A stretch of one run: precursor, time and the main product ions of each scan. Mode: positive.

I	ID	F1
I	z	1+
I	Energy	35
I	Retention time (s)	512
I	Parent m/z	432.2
"MZ","Relative"
"414.1","106"
"342.8","96"
"324.9","1000"
"323.9","42"
"307.0","184"
"289.8","53"
"289.0","311"
"277.1","32"
"271.2","63"
"270.1","915"
"269.5","204"
"259.5","41"
"258.7","127"
"253.1","35"
"252.0","535"
"246.8","85"
"193.4","37"
"163.0","104"
"145.1","107"
"127.1","123"
$$$$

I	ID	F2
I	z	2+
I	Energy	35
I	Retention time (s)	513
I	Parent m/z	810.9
"MZ","Relative"
"1222.7","105"
"1221.6","145"
"1166.7","75"
"1165.6","196"
"1164.7","330"
"1066.6","119"
"1065.6","142"
"994.4","56"
"794.0","66"
"793.2","143"
"789.0","57"
"788.2","259"
"738.3","89"
"737.1","1000"
"736.4","992"
"728.1","147"
"723.6","119"
"722.6","342"
"681.6","70"
"680.9","186"
"680.1","898"
"671.2","46"
"666.5","238"
"665.9","172"
"538.4","56"
"456.2","36"
"421.4","43"
"308.3","42"
$$$$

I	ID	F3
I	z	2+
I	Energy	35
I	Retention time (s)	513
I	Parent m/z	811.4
"MZ","Relative"
"1222.6","43"
"1221.7","77"
"1166.8","56"
"1165.6","110"
"1164.5","152"
"1066.6","39"
"1065.6","90"
"994.5","46"
"794.0","55"
"793.1","71"
"789.1","38"
"788.1","181"
"737.6","187"
"736.7","1000"
"727.6","34"
"723.5","41"
"722.6","117"
"680.6","307"
"679.8","326"
"667.1","42"
"666.1","146"
$$$$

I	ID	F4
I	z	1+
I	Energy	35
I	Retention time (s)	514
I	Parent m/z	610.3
"MZ","Relative"
"592.3","32"
"578.3","93"
"577.3","237"
"450.3","40"
"449.3","242"
"448.3","1000"
"436.2","123"
"399.3","35"
"398.3","236"
"397.3","978"
"396.3","54"
"395.3","34"
"368.3","131"
"366.2","52"
"365.2","142"
"236.2","85"
"224.1","32"
"195.1","171"
$$$$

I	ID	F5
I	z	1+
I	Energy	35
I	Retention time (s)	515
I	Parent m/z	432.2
"MZ","Relative"
"342.9","89"
"325.9","148"
"324.8","711"
"322.1","48"
"307.1","87"
"306.0","32"
"289.1","223"
"288.4","87"
"276.6","50"
"271.0","98"
"270.0","1000"
"259.0","88"
"253.3","57"
"252.0","547"
"250.3","36"
"163.1","160"
"145.0","161"
"127.1","158"
$$$$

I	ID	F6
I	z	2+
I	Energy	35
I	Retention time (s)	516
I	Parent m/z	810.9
"MZ","Relative"
"1223.8","32"
"1222.7","89"
"1221.6","162"
"1166.7","46"
"1165.6","165"
"1164.6","266"
"1067.7","32"
"1066.6","77"
"1065.5","159"
"995.5","37"
"994.5","70"
"794.6","31"
"793.6","162"
"792.9","55"
"789.1","91"
"788.1","251"
"780.4","30"
"737.2","916"
"736.4","897"
"727.8","58"
"723.2","129"
"722.4","147"
"681.5","68"
"680.9","138"
"680.1","1000"
"666.2","231"
"538.2","31"
"308.3","60"
$$$$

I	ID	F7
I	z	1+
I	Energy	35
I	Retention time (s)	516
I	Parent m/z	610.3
"MZ","Relative"
"592.3","32"
"578.4","67"
"577.3","227"
"450.3","46"
"449.3","220"
"448.2","897"
"437.3","36"
"436.2","127"
"398.3","221"
"397.2","1000"
"395.3","45"
"368.3","119"
"366.2","45"
"365.2","109"
"236.3","83"
"224.1","33"
"195.1","139"
$$$$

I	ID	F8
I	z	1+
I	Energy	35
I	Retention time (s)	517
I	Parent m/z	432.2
"MZ","Relative"
"415.1","31"
"414.1","64"
"413.4","49"
"375.3","32"
"342.9","142"
"325.9","70"
"324.7","597"
"311.6","31"
"307.0","152"
"288.9","159"
"279.3","33"
"271.1","76"
"270.1","1000"
"258.8","193"
"252.0","410"
"239.4","56"
"234.4","37"
"191.4","30"
"175.4","54"
"164.1","32"
"163.0","298"
"150.0","35"
"145.1","66"
"127.1","150"
$$$$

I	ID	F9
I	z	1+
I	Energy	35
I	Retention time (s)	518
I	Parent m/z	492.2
"MZ","Relative"
"474.1","33"
"437.1","37"
"150.1","1000"
"147.9","46"
$$$$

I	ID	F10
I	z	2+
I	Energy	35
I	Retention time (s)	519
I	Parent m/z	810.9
"MZ","Relative"
"1223.7","51"
"1222.6","110"
"1221.7","175"
"1166.6","70"
"1165.7","282"
"1164.6","390"
"1066.5","99"
"1065.6","168"
"995.4","54"
"994.4","72"
"794.0","67"
"793.3","123"
"789.1","100"
"788.1","296"
"737.7","282"
"737.0","860"
"736.4","1000"
"728.2","87"
"727.6","123"
"723.0","141"
"722.4","206"
"681.6","66"
"680.6","616"
"679.9","678"
"667.1","111"
"666.1","335"
"456.2","40"
"308.3","61"
$$$$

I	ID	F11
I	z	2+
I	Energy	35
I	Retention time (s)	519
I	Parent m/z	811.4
"MZ","Relative"
"1222.7","65"
"1221.7","66"
"1166.6","39"
"1165.6","103"
"1164.6","224"
"1066.5","41"
"1065.5","76"
"995.5","30"
"994.5","37"
"793.9","57"
"793.2","56"
"788.6","74"
"787.9","92"
"738.1","49"
"737.5","168"
"736.6","1000"
"727.7","43"
"723.6","35"
"722.7","158"
"681.1","97"
"680.1","574"
"666.1","105"
$$$$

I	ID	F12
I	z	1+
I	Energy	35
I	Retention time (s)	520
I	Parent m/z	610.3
"MZ","Relative"
"578.4","84"
"577.4","261"
"450.4","35"
"449.3","235"
"448.3","844"
"436.2","149"
"399.4","37"
"398.3","255"
"397.3","1000"
"395.4","31"
"368.4","87"
"366.3","47"
"365.2","129"
"236.2","91"
"195.2","140"
"174.2","31"
$$$$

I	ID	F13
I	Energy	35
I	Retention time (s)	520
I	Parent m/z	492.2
"MZ","Relative"
"321.4","36"
"151.2","31"
"150.2","1000"
"148.2","56"
$$$$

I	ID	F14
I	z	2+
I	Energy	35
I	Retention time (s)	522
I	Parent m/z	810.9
"MZ","Relative"
"1222.6","54"
"1221.5","76"
"1165.6","114"
"1164.6","177"
"1066.7","50"
"1065.6","76"
"994.4","46"
"794.2","41"
"793.2","76"
"789.0","45"
"788.1","125"
"738.1","59"
"737.5","160"
"736.6","1000"
"727.7","59"
"723.6","44"
"722.6","202"
"681.2","100"
"680.1","640"
"666.1","186"
"308.2","31"
$$$$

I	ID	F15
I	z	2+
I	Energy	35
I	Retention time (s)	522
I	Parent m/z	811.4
"MZ","Relative"
"1222.7","68"
"1221.6","93"
"1166.6","48"
"1165.5","125"
"1164.6","236"
"1066.6","57"
"1065.5","86"
"995.5","32"
"994.5","52"
"793.2","78"
"789.1","49"
"788.1","211"
"737.7","295"
"736.7","1000"
"727.7","51"
"723.7","51"
"722.7","158"
"681.1","189"
"680.1","649"
"667.0","35"
"666.1","185"
"308.3","56"
$$$$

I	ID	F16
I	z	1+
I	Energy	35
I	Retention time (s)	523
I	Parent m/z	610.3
"MZ","Relative"
"578.3","100"
"577.3","197"
"450.3","40"
"449.3","229"
"448.2","922"
"436.1","151"
"434.2","31"
"399.3","39"
"398.3","240"
"397.3","1000"
"395.3","42"
"368.4","95"
"366.3","50"
"365.3","139"
"236.3","83"
"224.1","33"
"195.2","166"
"174.1","31"
$$$$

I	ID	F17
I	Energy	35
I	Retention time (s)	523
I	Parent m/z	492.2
"MZ","Relative"
"150.0","1000"
"148.1","85"
$$$$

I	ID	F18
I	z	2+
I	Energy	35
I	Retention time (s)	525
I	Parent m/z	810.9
"MZ","Relative"
"1222.7","88"
"1221.7","156"
"1166.7","84"
"1165.7","189"
"1164.6","306"
"1136.6","31"
"1067.4","33"
"1066.4","68"
"1065.5","117"
"994.6","62"
"794.0","64"
"793.1","98"
"789.0","53"
"788.2","201"
"780.5","35"
"737.2","788"
"736.4","1000"
"727.6","82"
"723.7","65"
"722.7","255"
"682.1","43"
"681.1","172"
"680.1","924"
"671.2","44"
"666.6","140"
"665.8","233"
"439.3","32"
"308.3","41"
$$$$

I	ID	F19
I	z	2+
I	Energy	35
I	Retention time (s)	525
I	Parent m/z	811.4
"MZ","Relative"
"1222.6","47"
"1221.7","94"
"1166.6","44"
"1165.7","122"
"1164.6","197"
"1066.6","46"
"1065.6","112"
"994.6","43"
"793.6","94"
"789.0","61"
"787.9","195"
"737.7","222"
"736.6","1000"
"727.7","67"
"723.7","36"
"722.6","171"
"681.5","31"
"680.5","348"
"679.8","290"
"667.0","43"
"666.2","171"
$$$$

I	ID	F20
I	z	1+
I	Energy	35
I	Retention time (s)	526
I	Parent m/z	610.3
"MZ","Relative"
"592.4","32"
"591.6","30"
"578.4","85"
"577.4","242"
"450.4","39"
"449.3","230"
"448.3","1000"
"437.3","31"
"436.2","130"
"399.4","39"
"398.3","253"
"397.3","987"
"396.4","74"
"395.3","41"
"369.4","33"
"368.2","144"
"366.3","62"
"365.3","151"
"236.2","80"
"224.2","32"
"195.2","186"
"174.3","34"
$$$$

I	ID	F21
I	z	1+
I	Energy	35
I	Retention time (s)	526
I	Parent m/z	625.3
"MZ","Relative"
"608.4","280"
"607.4","1000"
"594.4","35"
"593.3","160"
"414.4","132"
"413.3","640"
"411.3","91"
"396.4","56"
"395.3","184"
"381.2","117"
$$$$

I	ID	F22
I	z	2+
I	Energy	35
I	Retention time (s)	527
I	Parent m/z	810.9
"MZ","Relative"
"1222.7","59"
"1221.6","83"
"1166.6","36"
"1165.7","103"
"1164.6","246"
"1066.5","51"
"1065.6","91"
"793.2","89"
"789.1","32"
"788.1","159"
"737.6","219"
"736.6","1000"
"727.6","45"
"723.4","31"
"722.6","129"
"681.0","136"
"680.1","623"
"666.6","67"
"665.9","140"
$$$$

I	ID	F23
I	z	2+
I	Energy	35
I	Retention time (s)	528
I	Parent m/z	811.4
"MZ","Relative"
"1222.6","77"
"1221.6","61"
"1166.6","43"
"1165.6","126"
"1164.6","190"
"1066.5","42"
"1065.5","97"
"994.6","45"
"793.3","86"
"788.5","87"
"787.8","50"
"737.7","249"
"736.7","1000"
"727.7","49"
"722.6","129"
"681.0","107"
"680.1","507"
"667.0","39"
"666.1","143"
$$$$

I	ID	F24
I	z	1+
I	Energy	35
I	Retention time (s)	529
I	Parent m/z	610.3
"MZ","Relative"
"592.5","36"
"591.5","34"
"578.4","76"
"577.4","223"
"449.2","244"
"448.3","927"
"437.3","33"
"436.2","137"
"399.4","41"
"398.3","234"
"397.2","1000"
"380.1","32"
"369.4","43"
"368.4","94"
"366.3","78"
"365.2","130"
"236.1","87"
"224.2","31"
"195.1","156"
$$$$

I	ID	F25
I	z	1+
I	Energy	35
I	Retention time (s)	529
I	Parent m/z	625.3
"MZ","Relative"
"608.4","320"
"607.3","1000"
"594.4","63"
"593.4","167"
"414.3","111"
"413.2","604"
"411.2","67"
"395.4","127"
"381.3","32"
"363.3","34"
$$$$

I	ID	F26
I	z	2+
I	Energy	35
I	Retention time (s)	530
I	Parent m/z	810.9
"MZ","Relative"
"1222.6","100"
"1221.6","123"
"1166.7","43"
"1165.6","212"
"1164.6","260"
"1067.6","38"
"1066.6","51"
"1065.6","160"
"995.5","42"
"994.5","53"
"793.7","112"
"792.7","36"
"788.5","191"
"787.9","138"
"738.0","87"
"737.1","934"
"736.4","898"
"727.7","102"
"723.2","113"
"722.4","133"
"681.1","265"
"680.1","1000"
"666.9","80"
"666.2","308"
"538.3","45"
"456.4","36"
"439.0","45"
"308.3","41"
$$$$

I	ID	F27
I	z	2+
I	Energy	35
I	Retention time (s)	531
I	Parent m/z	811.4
"MZ","Relative"
"1222.6","65"
"1221.6","100"
"1166.6","95"
"1165.6","221"
"1164.6","287"
"1066.6","94"
"1065.6","124"
"995.5","52"
"994.4","68"
"794.7","36"
"794.0","51"
"793.3","88"
"789.0","116"
"788.2","240"
"780.5","46"
"738.1","103"
"737.1","983"
"736.4","1000"
"727.7","90"
"723.6","60"
"722.6","205"
"681.1","177"
"680.1","931"
"667.1","36"
"666.5","143"
"665.8","152"
"538.4","42"
"421.3","36"
$$$$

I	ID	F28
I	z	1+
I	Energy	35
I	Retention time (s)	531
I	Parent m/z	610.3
"MZ","Relative"
"578.3","81"
"577.3","246"
"449.3","252"
"448.3","1000"
"436.2","107"
"398.3","275"
"397.3","915"
"396.4","64"
"395.3","44"
"369.3","30"
"368.2","128"
"366.3","63"
"365.2","126"
"348.2","37"
"236.3","82"
"195.1","156"
$$$$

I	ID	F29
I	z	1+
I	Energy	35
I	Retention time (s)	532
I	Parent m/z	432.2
"MZ","Relative"
"414.2","89"
"413.3","69"
"412.1","30"
"387.3","58"
"367.0","65"
"342.7","105"
"326.0","64"
"325.0","498"
"324.4","92"
"306.8","93"
"289.0","368"
"276.8","41"
"271.2","76"
"270.0","1000"
"269.4","55"
"260.0","107"
"259.0","64"
"253.1","39"
"252.1","591"
"236.0","31"
"163.0","94"
"145.1","142"
"127.8","35"
"127.0","118"
$$$$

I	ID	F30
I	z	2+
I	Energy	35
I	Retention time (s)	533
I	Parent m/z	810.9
"MZ","Relative"
"1222.6","45"
"1221.6","90"
"1166.7","33"
"1165.6","129"
"1164.5","166"
"1066.7","38"
"1065.5","111"
"994.5","61"
"794.2","45"
"793.2","83"
"789.2","40"
"788.1","179"
"737.6","175"
"736.6","1000"
"727.8","63"
"723.8","38"
"723.1","59"
"722.5","110"
"681.0","129"
"680.1","603"
"666.5","118"
"665.9","105"
"308.2","36"
$$$$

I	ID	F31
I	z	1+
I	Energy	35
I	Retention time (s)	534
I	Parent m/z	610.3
"MZ","Relative"
"592.3","41"
"591.4","32"
"578.3","94"
"577.3","241"
"450.3","36"
"449.3","243"
"448.3","979"
"437.2","39"
"436.1","175"
"398.3","281"
"397.2","1000"
"395.4","41"
"368.2","102"
"366.3","41"
"365.2","145"
"236.1","92"
"224.2","36"
"195.2","148"
"174.1","33"
$$$$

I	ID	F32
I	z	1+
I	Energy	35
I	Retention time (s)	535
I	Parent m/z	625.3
"MZ","Relative"
"608.4","317"
"607.3","1000"
"594.4","54"
"593.3","138"
"592.5","43"
"414.2","100"
"413.2","517"
"411.3","53"
"395.4","184"
"394.7","31"
"381.3","94"
"195.2","48"
$$$$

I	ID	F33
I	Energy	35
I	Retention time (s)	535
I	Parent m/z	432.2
"MZ","Relative"
"412.9","40"
"400.5","32"
"343.1","157"
"325.9","116"
"324.8","720"
"307.0","71"
"289.4","234"
"288.7","240"
"277.0","48"
"271.1","97"
"270.1","1000"
"258.9","174"
"252.0","599"
"244.6","64"
"180.2","32"
"163.0","184"
"145.1","86"
"127.0","42"
$$$$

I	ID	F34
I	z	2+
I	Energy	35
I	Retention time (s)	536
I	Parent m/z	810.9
"MZ","Relative"
"1222.6","37"
"1221.6","147"
"1166.6","38"
"1165.6","161"
"1164.7","220"
"1066.6","51"
"1065.6","77"
"994.6","50"
"793.9","40"
"788.7","74"
"787.9","91"
"738.1","69"
"737.4","157"
"736.6","1000"
"727.9","49"
"723.7","34"
"722.7","188"
"681.1","176"
"680.1","653"
"666.6","65"
"665.9","90"
"456.3","31"
$$$$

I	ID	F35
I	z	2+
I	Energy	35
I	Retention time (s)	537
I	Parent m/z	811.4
"MZ","Relative"
"1222.6","47"
"1221.6","69"
"1166.5","39"
"1165.6","109"
"1164.6","197"
"1066.5","40"
"1065.5","95"
"995.5","30"
"994.4","38"
"793.6","79"
"789.1","34"
"788.2","161"
"737.6","202"
"736.6","1000"
"728.0","32"
"727.4","32"
"723.5","58"
"722.6","149"
"681.0","131"
"680.1","508"
"666.6","130"
"665.8","125"
"308.3","31"
$$$$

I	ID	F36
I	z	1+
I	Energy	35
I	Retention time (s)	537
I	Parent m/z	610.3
"MZ","Relative"
"578.4","92"
"577.3","269"
"450.3","38"
"449.3","243"
"448.3","1000"
"437.3","31"
"436.2","120"
"434.4","32"
"399.3","32"
"398.3","257"
"397.3","884"
"396.5","82"
"368.3","86"
"366.3","48"
"365.2","135"
"236.3","67"
"195.1","151"
"174.1","36"
$$$$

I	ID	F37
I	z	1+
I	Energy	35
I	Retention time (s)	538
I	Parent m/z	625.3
"MZ","Relative"
"609.4","47"
"608.4","401"
"607.3","1000"
"593.3","177"
"575.5","31"
"414.3","101"
"413.3","596"
"411.3","39"
"396.3","44"
"395.3","204"
"382.2","39"
"381.2","68"
"354.3","53"
$$$$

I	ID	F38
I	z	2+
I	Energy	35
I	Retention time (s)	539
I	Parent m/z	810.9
"MZ","Relative"
"1222.7","81"
"1221.6","184"
"1166.6","45"
"1165.7","234"
"1164.7","401"
"1066.5","66"
"1065.5","180"
"994.6","71"
"794.1","67"
"793.2","149"
"789.0","52"
"788.1","265"
"737.9","112"
"737.1","978"
"736.4","1000"
"727.7","105"
"723.1","67"
"722.4","161"
"714.0","78"
"680.6","572"
"679.8","646"
"671.3","61"
"666.9","95"
"666.1","282"
"555.4","34"
"538.5","48"
"421.3","43"
"308.3","80"
$$$$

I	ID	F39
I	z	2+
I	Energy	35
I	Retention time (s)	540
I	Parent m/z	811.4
"MZ","Relative"
"1222.7","49"
"1221.7","76"
"1166.6","41"
"1165.6","110"
"1164.6","197"
"1066.6","47"
"1065.6","85"
"994.6","41"
"793.3","68"
"788.2","147"
"738.2","58"
"737.5","194"
"736.6","1000"
"728.6","38"
"727.7","52"
"723.7","55"
"722.8","190"
"681.1","124"
"680.1","642"
"671.5","33"
"666.2","191"
"439.4","32"
$$$$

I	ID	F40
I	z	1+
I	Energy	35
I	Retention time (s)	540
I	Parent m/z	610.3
"MZ","Relative"
"578.3","75"
"577.3","263"
"450.3","43"
"449.2","251"
"448.3","872"
"436.2","127"
"434.3","34"
"398.3","262"
"397.2","1000"
"368.2","111"
"366.3","56"
"365.2","113"
"236.2","72"
"195.1","159"
$$$$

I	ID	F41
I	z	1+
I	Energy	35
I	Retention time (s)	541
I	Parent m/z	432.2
"MZ","Relative"
"414.7","137"
"413.6","175"
"387.1","75"
"344.0","40"
"343.0","298"
"325.8","40"
"324.9","779"
"324.0","74"
"307.0","186"
"306.2","61"
"289.1","203"
"276.7","42"
"271.0","92"
"269.9","1000"
"259.0","38"
"257.8","66"
"253.1","89"
"252.1","747"
"175.0","35"
"163.6","30"
"163.0","108"
"144.9","100"
"127.2","112"
$$$$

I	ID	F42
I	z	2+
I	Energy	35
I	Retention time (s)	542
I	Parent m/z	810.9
"MZ","Relative"
"1222.6","64"
"1221.6","90"
"1165.7","119"
"1164.6","163"
"1066.5","40"
"1065.5","94"
"994.5","41"
"793.6","68"
"788.1","146"
"737.6","216"
"736.6","1000"
"728.3","33"
"727.4","43"
"723.6","51"
"722.6","133"
"681.5","51"
"680.6","309"
"679.8","363"
"666.5","96"
"665.9","71"
$$$$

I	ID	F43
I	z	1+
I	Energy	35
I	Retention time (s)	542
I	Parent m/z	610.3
"MZ","Relative"
"592.4","37"
"578.4","92"
"577.4","218"
"450.4","40"
"449.3","259"
"448.3","1000"
"436.2","149"
"399.4","47"
"398.3","239"
"397.3","879"
"396.5","112"
"395.3","42"
"369.4","33"
"368.2","123"
"366.4","53"
"365.3","120"
"236.3","73"
"195.1","163"
$$$$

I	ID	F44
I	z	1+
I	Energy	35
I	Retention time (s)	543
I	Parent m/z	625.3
"MZ","Relative"
"608.4","246"
"607.3","1000"
"594.4","42"
"593.4","111"
"575.3","32"
"414.3","166"
"413.2","516"
"411.3","100"
"396.4","36"
"395.4","161"
"381.2","106"
"195.2","33"
$$$$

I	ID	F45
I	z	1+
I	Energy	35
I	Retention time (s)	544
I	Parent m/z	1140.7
"MZ","Relative"
"1124.8","36"
"1123.6","89"
"1122.7","219"
"1121.8","391"
"1084.8","46"
"1083.7","241"
"1082.7","468"
"1081.7","1000"
"1054.8","35"
"1053.6","38"
"1010.7","40"
$$$$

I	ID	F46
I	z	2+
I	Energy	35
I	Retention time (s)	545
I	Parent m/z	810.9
"MZ","Relative"
"1222.6","58"
"1221.6","76"
"1166.6","38"
"1165.6","105"
"1164.6","177"
"1066.6","54"
"1065.5","82"
"995.7","32"
"994.6","48"
"793.9","31"
"793.2","82"
"789.3","48"
"788.2","145"
"737.6","196"
"736.6","1000"
"728.6","30"
"727.7","70"
"723.6","37"
"722.7","140"
"681.5","41"
"680.6","302"
"679.8","367"
"666.9","55"
"666.1","162"
"456.3","31"
$$$$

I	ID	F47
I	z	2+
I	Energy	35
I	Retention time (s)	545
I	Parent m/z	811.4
"MZ","Relative"
"1222.6","51"
"1221.7","79"
"1166.6","53"
"1165.7","111"
"1164.6","198"
"1066.6","59"
"1065.6","95"
"995.4","37"
"994.4","45"
"793.2","89"
"788.5","91"
"787.9","83"
"737.6","223"
"736.6","1000"
"727.7","78"
"723.5","33"
"722.7","150"
"681.6","42"
"680.2","692"
"679.6","51"
"667.1","43"
"666.2","177"
"308.3","37"
$$$$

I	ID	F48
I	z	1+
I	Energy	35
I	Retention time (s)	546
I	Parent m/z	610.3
"MZ","Relative"
"578.4","99"
"577.4","244"
"450.3","42"
"449.3","254"
"448.3","971"
"436.2","172"
"434.3","32"
"399.4","31"
"398.3","288"
"397.3","1000"
"396.5","89"
"395.3","35"
"368.4","114"
"366.4","54"
"365.2","127"
"236.1","73"
"224.4","31"
"195.2","160"
"174.2","36"
$$$$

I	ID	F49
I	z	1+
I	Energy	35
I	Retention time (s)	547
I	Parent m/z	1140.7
"MZ","Relative"
"1123.6","99"
"1122.7","254"
"1121.7","365"
"1084.8","63"
"1083.7","238"
"1082.7","617"
"1081.6","1000"
"1053.7","30"
"1010.5","48"
$$$$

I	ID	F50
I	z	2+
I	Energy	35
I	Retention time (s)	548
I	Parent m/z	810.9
"MZ","Relative"
"1223.7","35"
"1222.6","116"
"1221.7","154"
"1166.7","80"
"1165.7","183"
"1164.7","364"
"1067.6","37"
"1066.6","54"
"1065.5","115"
"994.5","65"
"794.2","48"
"793.3","97"
"789.0","74"
"788.1","304"
"780.4","59"
"737.6","334"
"737.0","802"
"736.3","959"
"727.8","76"
"723.1","161"
"722.4","150"
"681.1","214"
"680.1","1000"
"666.6","200"
"665.9","163"
"439.3","35"
"421.3","37"
"308.3","75"
$$$$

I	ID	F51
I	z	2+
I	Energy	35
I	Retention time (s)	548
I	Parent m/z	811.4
"MZ","Relative"
"1222.6","48"
"1221.6","88"
"1166.6","41"
"1165.5","104"
"1164.6","165"
"1066.6","47"
"1065.7","68"
"793.8","61"
"792.9","34"
"788.7","68"
"787.9","139"
"737.6","176"
"736.6","1000"
"727.8","59"
"723.0","132"
"722.4","102"
"681.1","96"
"680.1","625"
"667.1","31"
"666.2","180"
$$$$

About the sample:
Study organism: Glycine max
Mass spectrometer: LTQ-FT (Thermo Fisher Scientific)
Sample: tissue: green seed; cultivar: Tanbakuro; organism: Glycine max
Dataset: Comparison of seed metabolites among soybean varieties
